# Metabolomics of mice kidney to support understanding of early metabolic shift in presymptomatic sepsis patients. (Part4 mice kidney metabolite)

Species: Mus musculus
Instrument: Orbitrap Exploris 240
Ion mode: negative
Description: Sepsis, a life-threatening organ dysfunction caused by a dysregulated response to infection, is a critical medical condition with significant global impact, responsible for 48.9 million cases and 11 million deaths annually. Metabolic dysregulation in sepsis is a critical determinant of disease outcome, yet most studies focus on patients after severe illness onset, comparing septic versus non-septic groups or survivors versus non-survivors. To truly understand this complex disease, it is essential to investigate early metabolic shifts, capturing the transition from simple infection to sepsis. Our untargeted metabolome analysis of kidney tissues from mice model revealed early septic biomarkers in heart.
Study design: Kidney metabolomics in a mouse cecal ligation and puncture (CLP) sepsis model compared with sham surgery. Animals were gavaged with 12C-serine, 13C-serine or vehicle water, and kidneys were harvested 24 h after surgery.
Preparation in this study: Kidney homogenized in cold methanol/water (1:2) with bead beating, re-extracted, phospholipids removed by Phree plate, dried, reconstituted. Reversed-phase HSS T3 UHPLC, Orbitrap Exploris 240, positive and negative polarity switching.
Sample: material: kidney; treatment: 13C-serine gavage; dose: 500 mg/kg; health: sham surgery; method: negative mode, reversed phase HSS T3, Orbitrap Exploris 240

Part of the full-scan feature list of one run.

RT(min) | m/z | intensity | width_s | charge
5.02 | 288.157 | 5.0e4 | 6 | -
5.03 | 245.096 | 1.5e5 | 3 | -
5.04 | 401.967 | 2.2e5 | 5 | 1
5.04 | 427.915 | 1.5e5 | 3 | -
5.04 | 348.018 | 1.1e5 | 3 | -
5.04 | 385.257 | 6.8e4 | 3 | -
5.04 | 414.945 | 5.0e4 | 5 | -
5.04 | 395.932 | 4.7e4 | 4 | -
5.05 | 411.996 | 3.7e5 | 4 | -
5.05 | 413.004 | 3.0e5 | 3 | 1
5.05 | 270.084 | 2.0e5 | 3 | -
5.05 | 431.063 | 1.8e5 | 3 | 1
5.05 | 589.073 | 1.7e5 | 2 | -
5.05 | 335.061 | 1.2e5 | 3 | -
5.05 | 557.136 | 1.1e5 | 2 | -
5.05 | 429.912 | 1.0e5 | 3 | -
5.05 | 135.032 | 9.4e4 | 3 | -
5.05 | 366.998 | 8.3e4 | 3 | -
5.05 | 271.087 | 7.7e4 | 3 | -
5.05 | 229.937 | 7.4e4 | 5 | -
5.05 | 408.001 | 7.4e4 | 2 | -
5.05 | 326.057 | 7.3e4 | 3 | -
5.05 | 143.952 | 7.1e4 | 4 | -
5.05 | 157.931 | 6.7e4 | 5 | -
5.05 | 383.043 | 5.4e4 | 3 | -
5.06 | 102.949 | 2.9e5 | 5 | -
5.06 | 145.051 | 1.9e5 | 3 | -
5.06 | 116.929 | 1.4e5 | 14 | -
5.06 | 188.942 | 1.3e5 | 5 | 1
5.06 | 682.071 | 9.0e4 | 3 | -
5.06 | 205.035 | 8.6e4 | 3 | -
5.06 | 500.999 | 7.1e4 | 3 | -
5.06 | 185.947 | 6.0e4 | 6 | -
5.06 | 191.020 | 5.8e4 | 3 | -
5.07 | 459.996 | 2.9e5 | 3 | 1
5.07 | 484.936 | 2.5e5 | 3 | -
5.07 | 237.091 | 1.7e5 | 3 | -
5.07 | 485.943 | 1.6e5 | 3 | -
5.07 | 486.932 | 1.5e5 | 3 | -
5.07 | 449.967 | 1.4e5 | 3 | -
5.07 | 504.994 | 1.2e5 | 3 | -
5.07 | 415.231 | 1.0e5 | 3 | -
5.07 | 294.086 | 9.7e4 | 3 | -
5.07 | 428.059 | 9.3e4 | 3 | -
5.07 | 487.940 | 9.1e4 | 3 | -
5.07 | 559.921 | 6.5e4 | 3 | -
5.07 | 520.914 | 6.2e4 | 3 | -
5.07 | 522.910 | 4.9e4 | 3 | -
5.08 | 386.139 | 2.6e5 | 3 | -
5.08 | 272.162 | 1.9e5 | 3 | -
5.08 | 494.965 | 6.8e4 | 3 | -
5.08 | 288.120 | 5.5e4 | 4 | -
5.09 | 448.268 | 6.8e4 | 3 | -
5.09 | 340.151 | 6.8e4 | 3 | -
5.11 | 267.099 | 2.9e5 | 3 | -
5.11 | 220.065 | 6.3e4 | 3 | -
5.11 | 303.913 | 6.2e4 | 24 | -
5.11 | 345.178 | 5.6e4 | 3 | -
5.11 | 119.908 | 5.2e4 | 4 | -
5.12 | 282.084 | 2.5e5 | 3 | -
5.12 | 311.974 | 1.7e5 | 3 | -
5.12 | 313.971 | 8.7e4 | 3 | -
5.12 | 465.787 | 7.9e4 | 26 | -
5.12 | 511.793 | 7.8e4 | 26 | -
5.12 | 144.923 | 7.7e4 | 26 | -
5.13 | 327.986 | 3.1e5 | 3 | -
5.13 | 102.949 | 2.9e5 | 10 | -
5.13 | 354.107 | 2.1e5 | 3 | -
5.13 | 330.167 | 1.9e5 | 3 | -
5.13 | 322.003 | 1.6e5 | 3 | -
5.13 | 332.031 | 1.6e5 | 3 | -
5.13 | 318.131 | 1.4e5 | 3 | -
5.13 | 381.126 | 1.4e5 | 3 | -
5.13 | 329.183 | 1.3e5 | 3 | -
5.13 | 300.041 | 1.1e5 | 3 | -
5.13 | 356.104 | 6.8e4 | 3 | -
5.13 | 329.983 | 5.3e4 | 2 | -
5.14 | 338.015 | 1.9e5 | 3 | -
5.14 | 428.215 | 9.0e4 | 3 | -
5.14 | 301.050 | 8.5e4 | 3 | -
5.14 | 290.013 | 8.0e4 | 3 | -
5.14 | 291.021 | 6.6e4 | 3 | -
5.14 | 348.995 | 5.4e4 | 3 | -
5.15 | 278.115 | 2.6e5 | 3 | -
5.15 | 237.088 | 1.7e5 | 3 | -
5.16 | 294.110 | 1.5e5 | 3 | -
5.16 | 468.942 | 1.0e5 | 3 | -
5.16 | 478.970 | 8.3e4 | 3 | -
5.16 | 488.999 | 6.2e4 | 3 | -
5.16 | 359.193 | 6.0e4 | 3 | -
5.16 | 470.938 | 5.9e4 | 3 | -
5.16 | 316.151 | 5.1e4 | 3 | -
5.17 | 235.082 | 1.5e5 | 3 | -
5.17 | 360.141 | 7.9e4 | 3 | -
5.17 | 274.003 | 6.0e4 | 4 | -
5.19 | 375.943 | 3.5e5 | 3 | -
5.19 | 385.972 | 3.3e5 | 3 | -
5.19 | 396.001 | 2.9e5 | 3 | 1
5.19 | 377.940 | 2.1e5 | 3 | -
5.19 | 411.920 | 1.3e5 | 2 | -
